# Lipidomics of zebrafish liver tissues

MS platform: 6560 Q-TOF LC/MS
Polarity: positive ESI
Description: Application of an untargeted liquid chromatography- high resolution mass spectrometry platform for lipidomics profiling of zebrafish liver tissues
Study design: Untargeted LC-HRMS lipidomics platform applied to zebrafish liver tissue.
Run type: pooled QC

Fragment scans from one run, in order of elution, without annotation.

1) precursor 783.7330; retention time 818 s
#m/z	norm. int.
128.9509	526
135.0035	850
184.0771	1529
192.0113	1611
360.3664	3152
361.3624	2295
388.3939	9999
389.3993	882
600.4996	556
643.9420	1046
659.3525	1328
725.8759	769
766.3828	654
783.7309	2026

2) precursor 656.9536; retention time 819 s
#m/z	norm. int.
64.9772	1362
133.0981	1848
164.9251	1532
188.9632	4419
228.9836	9999
232.1278	1921
268.9979	5214
286.9398	3320
328.9315	1610
350.9956	1808
410.9305	3784
492.9544	1514
575.2451	3481
593.0870	1802

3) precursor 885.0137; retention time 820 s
#m/z	norm. int.
64.9788	408
228.9834	3774
268.9999	4345
392.9912	9999
433.0085	381
474.9923	8437
475.9966	994
515.0161	1007
556.9905	6308
558.0101	432
638.9959	2575
679.0113	886
721.0125	357
845.8518	429

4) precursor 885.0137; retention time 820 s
#m/z	norm. int.
183.0984	1061
268.9967	1209
351.0034	1136
392.9885	1782
433.0110	1842
474.9934	1684
515.0078	1968
556.9969	5205
638.9959	3112
721.0005	9999
722.0049	1377
803.0035	1493
855.9719	1033
885.0080	1073

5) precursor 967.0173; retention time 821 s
#m/z	norm. int.
64.9770	1401
186.9952	2224
228.9831	2391
268.9996	3828
269.0338	811
392.9878	4345
433.0056	2001
474.9909	6723
515.0091	2175
556.9963	9999
557.9940	837
597.0077	1010
638.9987	5556
721.0016	2199

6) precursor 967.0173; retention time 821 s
#m/z	norm. int.
186.9916	923
268.9970	1284
433.0121	1983
474.9877	1019
500.9961	1361
515.0082	1332
556.9982	4794
638.9966	4106
679.0186	1031
721.0003	8886
722.0087	923
803.0052	9999
885.0059	2276
967.0068	2876

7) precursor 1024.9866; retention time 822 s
#m/z	norm. int.
268.9955	3188
365.0166	1075
388.3918	9999
433.0024	1616
433.0308	2712
450.9421	1193
556.9974	3261
572.9535	1887
597.0169	1963
614.9403	1266
721.9968	1363
778.9715	1290
961.5008	2790
964.9757	1176

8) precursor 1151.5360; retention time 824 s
#m/z	norm. int.
186.9940	3999
268.9993	4045
392.9895	3086
433.0020	9999
515.0049	5908
638.9974	3198
679.0143	2771
720.9975	7084
761.0216	3169
803.0029	7621
843.0138	3393
844.0239	2673
885.0057	5878
1007.0228	3166

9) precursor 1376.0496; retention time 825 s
#m/z	norm. int.
269.0005	5380
433.0028	2488
515.0075	9999
516.0081	2942
597.0125	4426
679.0158	4384
761.0170	4204
803.0069	2275
843.0220	4072
925.0222	1878
1007.0222	4755
1089.0250	4721
1091.0471	4231
1171.0370	4653

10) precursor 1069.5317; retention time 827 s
#m/z	norm. int.
269.0001	6581
433.0077	6918
474.9908	4982
515.0097	9999
556.9980	3972
597.0157	2114
598.0168	2376
638.9958	3908
679.0143	2905
721.0016	9374
761.0186	3542
803.0035	4992
885.0036	3779
967.0099	4155

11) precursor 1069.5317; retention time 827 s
#m/z	norm. int.
268.9987	2695
433.0050	2820
515.0063	9999
516.0092	2500
556.9966	2727
597.0045	1933
679.0155	2272
721.0015	6723
803.0101	3586
925.0233	4687
967.0121	3081
968.0207	2052
1007.0220	3134
1049.0128	4702

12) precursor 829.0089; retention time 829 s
#m/z	norm. int.
186.9933	2563
254.9767	1601
268.9974	2551
418.9843	7665
500.9890	3032
515.0071	9999
582.9896	2254
597.0002	5776
665.0002	4582
679.0150	1265
746.9997	1589
769.4883	2290
787.3563	2158
811.9908	3466

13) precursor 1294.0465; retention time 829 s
#m/z	norm. int.
268.9991	2644
433.0076	3737
515.0074	9999
556.9973	1588
679.0181	3120
721.0099	1512
761.0196	3960
763.0100	1033
843.0213	7265
925.0258	2990
967.0187	2450
1007.0236	1872
1089.0214	2766
1171.0380	1324

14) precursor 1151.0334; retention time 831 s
#m/z	norm. int.
268.9992	4250
433.0012	3820
474.9926	7431
476.9952	2783
515.0093	7714
556.9952	3791
597.0056	3574
639.0053	4211
679.0155	4519
721.0035	7226
761.0220	6054
843.0167	9999
885.0098	6166
967.0100	2634

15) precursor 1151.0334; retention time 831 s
#m/z	norm. int.
268.9969	4162
351.0063	3117
433.0055	2998
515.0067	6269
597.0066	4528
679.0141	9999
720.9987	5131
803.0018	3881
843.0197	3610
925.0207	3942
1007.0248	2839
1008.0238	2793
1049.0076	3125
1131.0282	4235

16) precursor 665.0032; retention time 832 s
#m/z	norm. int.
186.9953	2084
268.9995	9999
329.2146	1390
350.9987	1415
357.3476	865
418.9868	4965
433.0012	1516
500.9909	3427
515.0081	4294
569.0556	1081
631.0485	589

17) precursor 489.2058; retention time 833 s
#m/z	norm. int.
162.0147	2814
407.2127	1005
453.2248	9999

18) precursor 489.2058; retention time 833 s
#m/z	norm. int.
162.0514	638
186.9900	720
407.2188	959
453.2253	124
489.2006	9999

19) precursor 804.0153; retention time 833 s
#m/z	norm. int.
186.9937	3537
228.9810	7245
229.9859	2524
268.9981	8568
392.9887	7226
393.9927	9999
433.0034	1970
434.9767	1769
474.9895	5580
475.9953	2700
515.0015	2160
556.9974	2005
558.0031	4995
638.9971	1793

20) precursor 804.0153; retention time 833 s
#m/z	norm. int.
268.9989	7734
270.0052	2514
392.9864	4772
433.0037	7123
434.0067	1664
474.9931	7651
475.9941	3374
515.0067	3879
516.0111	1719
556.9922	3593
557.9954	9999
638.9959	4218
640.0010	8954
722.0012	6977

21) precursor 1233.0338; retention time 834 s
#m/z	norm. int.
433.0033	5410
515.0057	9999
679.0112	1775
681.0696	3825
761.0173	1855
804.0106	1523
885.0106	2612
925.0237	4694
968.9522	2178
1007.0243	2978
1028.3777	1775
1049.0078	1835
1128.9575	1510
1131.0194	1866

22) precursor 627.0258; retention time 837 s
#m/z	norm. int.
104.9916	1213
186.9940	3486
268.9975	6235
270.0004	1817
285.0087	2197
287.9787	1087
299.0083	9999
433.0368	1131
463.0170	784
474.9913	853
492.9467	1075
527.3061	1020
545.0190	1907
598.9855	1148

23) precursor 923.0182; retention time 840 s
#m/z	norm. int.
244.9559	1228
268.9952	1297
287.9507	609
433.0007	850
468.9726	680
492.0133	566
557.9858	439
595.0125	360
596.9965	533
790.9910	1424
823.9297	536
841.1284	515
882.4860	1660
923.0098	9999

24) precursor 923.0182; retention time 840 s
#m/z	norm. int.
202.9665	396
269.0003	1465
284.9681	491
448.9817	561
478.0070	1144
556.9895	591
597.0162	815
738.9741	713
782.4469	472
803.9999	807
854.3726	354
879.0208	546
892.4620	1055
923.0160	9999

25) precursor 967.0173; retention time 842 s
#m/z	norm. int.
104.9901	1352
160.1397	1839
186.9956	1355
228.9805	1034
268.9991	5507
332.2883	1080
392.9906	4011
432.9826	890
474.9922	3991
515.0062	886
556.9962	9999
638.9995	3720
720.9950	2978
921.6238	1897
